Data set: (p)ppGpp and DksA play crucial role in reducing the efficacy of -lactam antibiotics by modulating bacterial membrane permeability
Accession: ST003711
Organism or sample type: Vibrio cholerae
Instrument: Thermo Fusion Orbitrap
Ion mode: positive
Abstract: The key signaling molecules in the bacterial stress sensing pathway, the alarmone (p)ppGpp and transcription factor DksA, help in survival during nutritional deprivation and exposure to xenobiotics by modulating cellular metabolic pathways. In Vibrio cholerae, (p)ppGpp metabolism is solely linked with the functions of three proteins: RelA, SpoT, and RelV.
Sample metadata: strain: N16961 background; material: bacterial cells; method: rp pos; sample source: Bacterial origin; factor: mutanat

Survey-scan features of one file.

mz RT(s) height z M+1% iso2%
350.3266 680 1.5e4 - - -
508.5816 680 1.5e4 - - -
749.5163 680 1.4e4 - - -
358.2416 680 1.2e4 - - -
366.7271 680 1.2e4 - - -
333.3000 680 1.1e4 - - -
316.3093 680 7.9e3 - - -
155.1067 680 5.6e3 - - -
179.0703 682 2.6e4 - - -
507.2696 682 2.2e4 - - -
357.7407 682 1.5e4 - - -
588.5014 682 1.2e4 - - -
795.5454 682 8.0e3 - - -
719.4724 682 6.7e3 - - -
127.0754 682 5.8e3 - - -
720.5541 684 3.4e4 1 54 -
410.4721 684 2.6e4 - - -
695.3541 684 2.6e4 - - -
356.3160 684 2.1e4 - - -
311.2584 684 1.7e4 - - -
285.2214 684 1.0e4 - - -
706.5010 684 1.0e4 - - -
480.5504 684 9.6e3 - - -
995.6717 684 9.3e3 - - -
689.4460 684 8.9e3 - - -
385.1785 685 1.6e4 - - -
725.4789 685 1.4e4 - - -
587.4655 685 1.4e4 - - -
351.2507 685 1.3e4 - - -
734.4705 685 1.2e4 - - -
565.4827 685 7.8e3 - - -
691.7411 685 7.4e3 - - -
368.4252 687 2.6e4 1 39 -
695.4637 687 2.1e4 2 62 -
434.3242 687 1.4e4 - - -
175.9852 687 8.7e3 - - -
88.0839 687 7.3e3 - - -
275.2370 689 2.3e4 - - -
730.4748 689 1.6e4 2 95 -
582.5089 689 1.5e4 - - -
